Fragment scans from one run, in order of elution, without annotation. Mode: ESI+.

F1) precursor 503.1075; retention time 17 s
DOMINANT [50-100%]: 299.0618 | MAJOR [15-50%]: 167.0555	344.9768	415.0372 | MINOR [4-15%]: 73.0474	91.0579	149.0450	239.0951	281.0504	359.0283 | TRACE [0-4%]: 221.0846	283.0322	422.0053	503.1057

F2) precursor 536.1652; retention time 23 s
DOMINANT [50-100%]: 299.0619 | MAJOR [15-50%]: 167.0556	415.0365 | MINOR [4-15%]: 73.0476	91.0580	149.0450	223.0639	239.0947	281.0508	344.9765	359.0281	503.1072 | TRACE [0-4%]: 221.0832	415.0894

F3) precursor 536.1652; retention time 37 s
DOMINANT [50-100%]: 299.0620 | MAJOR [15-50%]: 167.0555	415.0375 | MINOR [4-15%]: 91.0581	149.0452	223.0629	239.0947	281.0504	299.0964	334.2348	344.9762	359.0289	503.1110 | TRACE [0-4%]: 271.1713

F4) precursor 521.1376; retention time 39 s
DOMINANT [50-100%]: 167.0555	299.0618	301.0596 | MAJOR [15-50%]: 91.0578	149.0450	223.0645	300.0630	346.9742	361.0259	417.0330 | MINOR [4-15%]: 73.0476	169.0523	239.0954	344.9771

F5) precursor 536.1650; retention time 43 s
DOMINANT [50-100%]: 299.0616 | MAJOR [15-50%]: 167.0554	415.0378 | MINOR [4-15%]: 91.0581	149.0447	223.0633	239.0946	271.1682	281.0518	334.2474	344.9779	359.0283	422.2025	503.1066

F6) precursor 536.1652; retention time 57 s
DOMINANT [50-100%]: 299.0623 | MAJOR [15-50%]: 167.0557	415.0378 | MINOR [4-15%]: 73.0475	91.0580	149.0450	223.0641	239.0949	271.2338	281.0518	334.3087	344.9768	359.0283	503.1078

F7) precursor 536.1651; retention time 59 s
DOMINANT [50-100%]: 299.0618 | MAJOR [15-50%]: 167.0554	415.0374 | MINOR [4-15%]: 91.0579	149.0453	223.0635	239.0945	281.0520	299.0962	334.3246	344.9766	359.0284	503.1079 | TRACE [0-4%]: 73.0475

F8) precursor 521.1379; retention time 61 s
DOMINANT [50-100%]: 167.0556	299.0618	301.0595 | MAJOR [15-50%]: 91.0578	149.0445	223.0639	300.0625	346.9751	417.0384 | MINOR [4-15%]: 169.0523	225.0429	239.0951	334.3101	361.0271

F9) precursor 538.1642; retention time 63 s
DOMINANT [50-100%]: 299.0618	301.0597 | MAJOR [15-50%]: 91.0579	167.0558	300.0625	361.0276	417.0345 | MINOR [4-15%]: 169.0522	223.0634	239.0945	334.3263	346.9739	359.0305	505.1068

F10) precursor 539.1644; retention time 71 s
DOMINANT [50-100%]: 299.0613	300.0620	301.0592	302.0598 | MAJOR [15-50%]: 91.0579	167.0555	168.0545	346.9729	362.0264	417.0334	418.0352 | MINOR [4-15%]: 149.0450	169.0525	506.1051

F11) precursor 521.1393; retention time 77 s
DOMINANT [50-100%]: 299.0616	301.0595	497.8343 | MAJOR [15-50%]: 91.0578	167.0554	223.0638	300.0625	417.0349	479.8227 | MINOR [4-15%]: 149.0448	168.0555	239.0946	346.9743	361.0260

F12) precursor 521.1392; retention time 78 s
DOMINANT [50-100%]: 299.0615	301.0595 | MAJOR [15-50%]: 167.0555	223.0638	300.0619	346.9737	361.0269	417.0345	497.8335 | MINOR [4-15%]: 91.0578	169.0521	241.0918	344.9770	415.0380

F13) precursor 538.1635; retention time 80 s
DOMINANT [50-100%]: 299.0614	301.0594 | MAJOR [15-50%]: 167.0555	300.0623	361.0262	417.0353 | MINOR [4-15%]: 91.0578	149.0448	168.0556	169.0519	223.0632	239.0946	346.9741	505.1068

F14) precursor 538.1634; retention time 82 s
DOMINANT [50-100%]: 299.0614	301.0593 | MAJOR [15-50%]: 167.0555	300.0621	346.9742	361.0264	417.0348	505.1064 | MINOR [4-15%]: 91.0578	149.0450	168.0555	169.0520	223.0636	239.0950

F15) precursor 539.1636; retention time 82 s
DOMINANT [50-100%]: 299.0614	300.0622	301.0593	302.0600	418.0346 | MAJOR [15-50%]: 91.0579	149.0445	167.0555	168.0556	169.0521	347.9735	362.0279	417.0354	506.1068

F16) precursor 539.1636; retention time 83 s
DOMINANT [50-100%]: 299.0614	300.0623	301.0592	302.0598	418.0337 | MAJOR [15-50%]: 91.0579	167.0554	168.0554	169.0522	346.9745	362.0285	417.0338	506.1067 | MINOR [4-15%]: 149.0452

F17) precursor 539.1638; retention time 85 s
DOMINANT [50-100%]: 299.0612	300.0616	301.0594	302.0602 | MAJOR [15-50%]: 91.0579	149.0449	167.0555	168.0556	169.0518	346.9730	347.9743	362.0272	418.0350 | MINOR [4-15%]: 417.0359

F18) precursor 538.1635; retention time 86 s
DOMINANT [50-100%]: 299.0615	301.0593 | MAJOR [15-50%]: 91.0579	167.0556	300.0622	361.0267	417.0351	505.1049 | MINOR [4-15%]: 149.0448	169.0521	223.0633	239.0955	283.0490	346.9747

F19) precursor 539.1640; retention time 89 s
DOMINANT [50-100%]: 299.0618	300.0623	301.0593	302.0595 | MAJOR [15-50%]: 167.0556	168.0567	417.0371	418.0341	506.1084 | MINOR [4-15%]: 91.0579	149.0451	169.0528	346.9749	362.0275

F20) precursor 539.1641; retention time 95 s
DOMINANT [50-100%]: 299.0618	300.0620	301.0591	302.0602 | MAJOR [15-50%]: 167.0553	168.0562	169.0526	362.0274	417.0341	418.0349	506.1075 | MINOR [4-15%]: 73.0475	91.0579	149.0450

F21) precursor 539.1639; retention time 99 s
DOMINANT [50-100%]: 299.0615	300.0620	301.0597	302.0601 | MAJOR [15-50%]: 91.0580	149.0444	167.0559	168.0550	169.0525	347.9748	417.0358	418.0361	506.1056 | MINOR [4-15%]: 223.0628

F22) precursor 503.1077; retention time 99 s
DOMINANT [50-100%]: 299.0616 | MAJOR [15-50%]: 167.0554	344.9767	415.0373 | MINOR [4-15%]: 91.0580	149.0452	239.0949	281.0517	334.3321	334.3736	359.0274 | TRACE [0-4%]: 73.0475	118.9151	119.1391

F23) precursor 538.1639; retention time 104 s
DOMINANT [50-100%]: 299.0616	301.0594 | MAJOR [15-50%]: 167.0555	300.0622	346.9750	417.0351	505.1063 | MINOR [4-15%]: 91.0579	149.0449	169.0522	223.0630	239.0946	344.9762	361.0258

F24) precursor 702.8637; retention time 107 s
DOMINANT [50-100%]: 226.9515 | MAJOR [15-50%]: 362.9260 | MINOR [4-15%]: 90.9772	158.9641	294.9391	430.9142 | TRACE [0-4%]: 242.9263	334.3333	670.1233

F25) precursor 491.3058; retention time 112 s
DOMINANT [50-100%]: 257.1472 | MAJOR [15-50%]: 140.0681 | MINOR [4-15%]: 271.2385	334.3155	334.3580	334.3792	422.3176	462.7917 | TRACE [0-4%]: 189.9099

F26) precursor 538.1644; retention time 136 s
DOMINANT [50-100%]: 299.0615	301.0592 | MAJOR [15-50%]: 167.0555	223.0639	300.0630	346.9731	417.0352 | MINOR [4-15%]: 91.0578	149.0450	168.0560	169.0527	239.0953	361.0261	505.1065

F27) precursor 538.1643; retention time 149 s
DOMINANT [50-100%]: 167.0556	299.0614	300.0623	301.0595 | MAJOR [15-50%]: 223.0638	361.0267	417.0354 | MINOR [4-15%]: 91.0578	149.0446	239.0950	281.0507	334.3498	346.9741	505.1082

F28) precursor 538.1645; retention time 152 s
DOMINANT [50-100%]: 299.0617	301.0592 | MAJOR [15-50%]: 167.0554	169.0527	223.0628	300.0624	346.9759	417.0343	505.1084 | MINOR [4-15%]: 91.0579	239.0946	281.0520	283.0493	361.0243

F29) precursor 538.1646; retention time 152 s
DOMINANT [50-100%]: 299.0614	301.0595 | MAJOR [15-50%]: 91.0577	167.0551	223.0638	300.0624	417.0339 | MINOR [4-15%]: 149.0447	169.0523	239.0946	281.0510	346.9738	361.0261	505.1052

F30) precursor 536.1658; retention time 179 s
DOMINANT [50-100%]: 299.0616 | MAJOR [15-50%]: 167.0555	415.0363 | MINOR [4-15%]: 91.0578	149.0450	223.0633	239.0944	281.0509	334.3320	344.9766	359.0291	503.1062 | TRACE [0-4%]: 73.0476	334.2917

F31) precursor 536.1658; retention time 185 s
DOMINANT [50-100%]: 299.0617 | MAJOR [15-50%]: 167.0556	415.0364 | MINOR [4-15%]: 91.0579	149.0450	223.0642	239.0954	281.0516	334.3376	344.9766	359.0288	503.1088 | TRACE [0-4%]: 73.0473	334.2982

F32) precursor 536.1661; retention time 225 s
DOMINANT [50-100%]: 299.0618 | MAJOR [15-50%]: 167.0553	415.0364 | MINOR [4-15%]: 91.0580	149.0452	223.0632	239.0945	281.0509	334.3233	344.9767	359.0280	503.1082 | TRACE [0-4%]: 73.0476	334.2873

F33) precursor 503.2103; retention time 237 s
DOMINANT [50-100%]: 331.1000	503.2097 | MAJOR [15-50%]: 329.0788 | MINOR [4-15%]: 195.0995	299.0616	311.0692	327.0748	328.0764	334.3049	457.1257 | TRACE [0-4%]: 167.0558	271.2074	309.0663	310.0678

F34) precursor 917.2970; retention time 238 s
DOMINANT [50-100%]: 327.0753	455.1219	501.1285 | MAJOR [15-50%]: 309.0649	395.1028	473.1337 | MINOR [4-15%]: 123.8613	176.2119	194.1067	266.7900	381.0847	437.1099	701.5138

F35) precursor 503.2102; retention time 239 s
DOMINANT [50-100%]: 331.0999	503.2099 | MINOR [4-15%]: 91.0575	167.0558	195.0991	299.0627	323.2410	341.2514 | TRACE [0-4%]: 58.9948	78.9559	106.9370	247.0118

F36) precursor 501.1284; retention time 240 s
DOMINANT [50-100%]: 327.0755 | MAJOR [15-50%]: 309.0657	455.1211 | MINOR [4-15%]: 82.9138	123.9122	271.2402	334.2885	334.3275	343.3065	437.0789	501.1266

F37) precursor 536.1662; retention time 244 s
DOMINANT [50-100%]: 299.0616 | MAJOR [15-50%]: 167.0555	415.0379 | MINOR [4-15%]: 73.0477	91.0578	149.0450	223.0638	239.0954	281.0521	334.2926	344.9775	359.0292	503.1071 | TRACE [0-4%]: 406.2663

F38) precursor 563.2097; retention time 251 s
DOMINANT [50-100%]: 563.2101 | MAJOR [15-50%]: 371.1379	517.1956 | MINOR [4-15%]: 203.0524 | TRACE [0-4%]: 201.0356	237.0290	290.7582	305.0571	353.1344	366.1279	389.1508	520.7934	537.6075

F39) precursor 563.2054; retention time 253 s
DOMINANT [50-100%]: 563.2102 | MAJOR [15-50%]: 371.1378	517.1960 | MINOR [4-15%]: 203.0526	353.1353 | TRACE [0-4%]: 201.0366	202.0600	204.0759	205.0838	219.0179	237.0276	305.0540	389.1482	401.1578

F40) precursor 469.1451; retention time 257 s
DOMINANT [50-100%]: 323.0802	341.0908	469.1436 | MINOR [4-15%]: 219.0173	221.0487	237.0281	263.0588 | TRACE [0-4%]: 158.9956	201.0070	324.0843	396.1082

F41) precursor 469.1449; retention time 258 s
DOMINANT [50-100%]: 323.0801	341.0908	469.1443 | MINOR [4-15%]: 219.0177	221.0484	237.0284	263.0589 | TRACE [0-4%]: 98.9762	143.0027	161.0128	201.0070	281.0708	324.0844	396.1086

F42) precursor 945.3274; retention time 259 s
DOMINANT [50-100%]: 469.1382 | MAJOR [15-50%]: 323.0800	341.0906 | MINOR [4-15%]: 515.1445 | TRACE [0-4%]: 154.9427	336.1331	402.6873	746.1924

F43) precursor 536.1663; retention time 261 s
DOMINANT [50-100%]: 299.0617 | MAJOR [15-50%]: 167.0557	415.0371 | MINOR [4-15%]: 91.0580	149.0449	239.0946	281.0509	288.0589	334.2614	334.3007	344.9773	359.0304	503.1075 | TRACE [0-4%]: 223.0639

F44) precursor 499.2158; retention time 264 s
DOMINANT [50-100%]: 499.2148 | MAJOR [15-50%]: 163.0390	347.0954 | MINOR [4-15%]: 319.0790	334.2689	334.3104	349.1109 | TRACE [0-4%]: 75.9758	82.9117	87.0075	263.0793

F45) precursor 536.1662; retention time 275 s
DOMINANT [50-100%]: 299.0616 | MAJOR [15-50%]: 167.0555	344.9764	415.0367 | MINOR [4-15%]: 91.0578	149.0449	239.0947	281.0515	287.0536	288.0582	334.2910	359.0258	503.1089 | TRACE [0-4%]: 341.9582

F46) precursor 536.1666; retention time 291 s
DOMINANT [50-100%]: 299.0614 | MAJOR [15-50%]: 167.0555	287.0554	288.0587	415.0363 | MINOR [4-15%]: 91.0581	149.0452	223.0639	239.0949	281.0522	334.2984	344.9767	359.0288	503.1102

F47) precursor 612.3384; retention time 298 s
DOMINANT [50-100%]: 568.3477	612.3374 | MAJOR [15-50%]: 355.0698	356.0702	357.0681	364.2844 | MINOR [4-15%]: 91.0576	239.0947	241.0921	285.0097	299.0617	301.0598	417.0351 | TRACE [0-4%]: 550.3374

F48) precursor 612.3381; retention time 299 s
DOMINANT [50-100%]: 568.3480	612.3371 | MAJOR [15-50%]: 355.0693	356.0704	357.0675	364.2844 | MINOR [4-15%]: 167.0552	239.0942	240.0947	285.0093	299.0612	301.0589 | TRACE [0-4%]: 187.0600	550.3369

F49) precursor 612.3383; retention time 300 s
DOMINANT [50-100%]: 568.3480	612.3375 | MAJOR [15-50%]: 355.0695	356.0702	357.0675	364.2844 | MINOR [4-15%]: 239.0946	241.0914	285.0097	299.0608	301.0594	420.9929 | TRACE [0-4%]: 240.0949	417.0334

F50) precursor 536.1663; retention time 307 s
DOMINANT [50-100%]: 299.0616 | MAJOR [15-50%]: 167.0553	415.0366 | MINOR [4-15%]: 91.0579	149.0447	223.0626	239.0947	281.0527	288.0571	334.2998	334.3358	344.9766	359.0281	503.1087

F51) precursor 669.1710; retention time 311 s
DOMINANT [50-100%]: 475.0759	623.1635 | MAJOR [15-50%]: 334.2874	427.0561 | MINOR [4-15%]: 229.0014	259.0846	334.2503	337.0961	355.1082	361.0416	409.0443	457.0716	498.0932	509.1311

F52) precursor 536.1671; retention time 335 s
DOMINANT [50-100%]: 299.0616 | MAJOR [15-50%]: 167.0557	415.0368 | MINOR [4-15%]: 91.0579	149.0448	223.0635	239.0947	281.0498	334.3303	344.9772	359.0294	503.1084 | TRACE [0-4%]: 73.0477	334.2912

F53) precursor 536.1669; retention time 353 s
DOMINANT [50-100%]: 299.0615 | MAJOR [15-50%]: 167.0553	415.0376 | MINOR [4-15%]: 91.0578	149.0450	223.0639	239.0944	281.0502	334.3200	344.9757	359.0279	503.1105 | TRACE [0-4%]: 73.0476	221.0845

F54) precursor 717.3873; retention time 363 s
DOMINANT [50-100%]: 389.1617	717.3852 | MINOR [4-15%]: 82.9278	89.0607	200.7894	273.0767	291.0888	334.3075	334.3487	360.8935	407.1707	419.4297	422.3470	670.2563

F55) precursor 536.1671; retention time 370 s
DOMINANT [50-100%]: 299.0617 | MAJOR [15-50%]: 167.0556	415.0370 | MINOR [4-15%]: 91.0580	149.0448	223.0636	239.0953	281.0517	334.3240	344.9780	359.0290	503.1067 | TRACE [0-4%]: 73.0476	225.0430

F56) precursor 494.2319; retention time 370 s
DOMINANT [50-100%]: 494.2306 | MAJOR [15-50%]: 118.0866 | MINOR [4-15%]: 334.3154 | TRACE [0-4%]: 80.1144	235.8036	334.3781	454.9289

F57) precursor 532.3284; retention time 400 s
DOMINANT [50-100%]: 118.0865	532.3265 | MINOR [4-15%]: 334.3055 | TRACE [0-4%]: 52.0385	71.0949	82.9298	179.8102	444.1872	458.2150

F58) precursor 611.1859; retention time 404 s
DOMINANT [50-100%]: 355.0698	356.0703 | MAJOR [15-50%]: 91.0578	167.0555	239.0947	240.0955	285.0094	286.0094	299.0614	300.0623 | MINOR [4-15%]: 73.0475	374.0789	416.0361	419.9959

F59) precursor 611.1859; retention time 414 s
DOMINANT [50-100%]: 355.0696	356.0702 | MAJOR [15-50%]: 91.0578	239.0947	240.0952	285.0098	286.0099	299.0618	300.0620 | MINOR [4-15%]: 73.0475	167.0556	374.0824	416.0382	419.9937

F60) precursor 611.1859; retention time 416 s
DOMINANT [50-100%]: 355.0697	356.0706 | MAJOR [15-50%]: 91.0579	239.0948	240.0955	285.0097	299.0614	300.0623 | MINOR [4-15%]: 73.0475	167.0556	286.0098	374.0803	416.0386	419.9956

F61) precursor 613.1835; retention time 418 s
DOMINANT [50-100%]: 356.0699	357.0675	358.0670 | MAJOR [15-50%]: 73.0476	91.0579	167.0556	239.0948	240.0960	241.0924	286.0101	299.0622	300.0627	301.0596	355.0702

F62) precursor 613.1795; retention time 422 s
DOMINANT [50-100%]: 356.0712	357.0681	358.0684 | MAJOR [15-50%]: 91.0579	167.0555	239.0954	240.0955	241.0921	285.0094	287.0077	299.0620	300.0625	301.0591	355.0696

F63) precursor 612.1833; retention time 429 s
DOMINANT [50-100%]: 355.0698	357.0677 | MAJOR [15-50%]: 91.0579	167.0556	239.0949	241.0918	285.0096	299.0616	301.0592	356.0702 | MINOR [4-15%]: 73.0476	240.0955	287.0069	300.0626

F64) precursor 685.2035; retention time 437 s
DOMINANT [50-100%]: 356.0705	359.0284	360.0286	430.0894 | MAJOR [15-50%]: 73.0475	91.0579	167.0555	225.0428	239.0949	240.0956	285.0097	299.0615	355.0698	429.0890

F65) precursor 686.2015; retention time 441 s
DOMINANT [50-100%]: 91.0579	239.0949	357.0678	359.0284	360.0290	361.0264	431.0872 | MAJOR [15-50%]: 73.0475	167.0555	225.0428	355.0701	356.0709	429.0887	430.0899

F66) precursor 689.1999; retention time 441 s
DOMINANT [50-100%]: 91.0579	358.0678	361.0259	362.0267	432.0866 | MAJOR [15-50%]: 167.0553	239.0945	241.0920	357.0663	360.0287	363.0250	431.0868	433.0854	434.0844

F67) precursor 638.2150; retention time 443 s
DOMINANT [50-100%]: 560.2372	620.2582 | MAJOR [15-50%]: 588.2321 | MINOR [4-15%]: 559.2335 | TRACE [0-4%]: 474.2003	528.2116	532.2418	606.2430

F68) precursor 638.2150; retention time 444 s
DOMINANT [50-100%]: 560.2370	620.2583 | MAJOR [15-50%]: 588.2319 | MINOR [4-15%]: 559.2340 | TRACE [0-4%]: 474.1985	528.2092	532.2429	620.5933

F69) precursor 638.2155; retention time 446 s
DOMINANT [50-100%]: 560.2369	620.2581 | MAJOR [15-50%]: 588.2330 | MINOR [4-15%]: 559.2339 | TRACE [0-4%]: 620.5972

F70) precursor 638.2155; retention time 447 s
DOMINANT [50-100%]: 560.2370	620.2587 | MAJOR [15-50%]: 588.2335 | MINOR [4-15%]: 559.2340 | TRACE [0-4%]: 60.0454	96.8613	137.8970	193.0213	237.2039	279.2372	303.8357	377.0072	474.1971	532.2394

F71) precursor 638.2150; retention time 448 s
DOMINANT [50-100%]: 560.2370	620.2584 | MAJOR [15-50%]: 588.2309 | MINOR [4-15%]: 60.0451	559.2343	620.5972 | TRACE [0-4%]: 126.9612	141.9625	346.4006	532.2426	594.3063	617.2215

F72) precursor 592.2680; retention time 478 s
DOMINANT [50-100%]: 592.2677 | MINOR [4-15%]: 459.2180	519.2383	532.2451	533.2545 | TRACE [0-4%]: 460.2253	491.2427	492.2510	504.2488	505.2170	517.2242	520.2441	560.2400	577.2455

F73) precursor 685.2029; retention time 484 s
DOMINANT [50-100%]: 359.0284	360.0286	430.0893 | MAJOR [15-50%]: 73.0475	91.0579	167.0555	225.0430	239.0948	240.0954	285.0096	299.0618	355.0697	356.0703	429.0884

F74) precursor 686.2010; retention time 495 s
DOMINANT [50-100%]: 239.0948	357.0679	359.0284	360.0287	361.0261	431.0870 | MAJOR [15-50%]: 73.0475	91.0579	167.0555	225.0429	355.0694	356.0700	429.0886	430.0895

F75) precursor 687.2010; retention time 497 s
DOMINANT [50-100%]: 91.0579	239.0948	357.0682	359.0284	360.0287	361.0261	362.0268	430.0895	431.0870	432.0872 | MAJOR [15-50%]: 73.0475	167.0554	356.0708	358.0679

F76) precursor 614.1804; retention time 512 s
DOMINANT [50-100%]: 357.0678	359.0659 | MAJOR [15-50%]: 91.0578	239.0944	240.0957	241.0922	287.0073	301.0594	355.0696	356.0706	358.0677 | MINOR [4-15%]: 73.0477	167.0555	299.0626

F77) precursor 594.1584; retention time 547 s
DOMINANT [50-100%]: 91.0578	355.0701	356.0711 | MAJOR [15-50%]: 73.0476	167.0554	239.0954	240.0955	285.0095	286.0094	299.0627	300.0629 | MINOR [4-15%]: 373.0804	374.0800	419.9968

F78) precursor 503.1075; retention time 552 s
DOMINANT [50-100%]: 299.0617 | MAJOR [15-50%]: 167.0556	344.9764	415.0356 | MINOR [4-15%]: 73.0475	91.0578	149.0450	239.0949	281.0507	359.0281 | TRACE [0-4%]: 191.0519	221.0847	354.1356	503.1096

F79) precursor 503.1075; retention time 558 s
DOMINANT [50-100%]: 299.0618 | MAJOR [15-50%]: 167.0554	344.9761 | MINOR [4-15%]: 73.0474	91.0578	149.0449	239.0951	281.0509	359.0266	415.0374 | TRACE [0-4%]: 82.8682	124.8812	297.9087	503.1088

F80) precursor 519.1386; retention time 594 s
DOMINANT [50-100%]: 299.0615 | MAJOR [15-50%]: 91.0578	167.0555 | MINOR [4-15%]: 73.0477	149.0448	223.0630	239.0948	281.0512	344.9753	359.0276	415.0374 | TRACE [0-4%]: 137.1799	212.0290	225.0427

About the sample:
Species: Althaea officinalis
Acquired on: Orbitrap Fusion
This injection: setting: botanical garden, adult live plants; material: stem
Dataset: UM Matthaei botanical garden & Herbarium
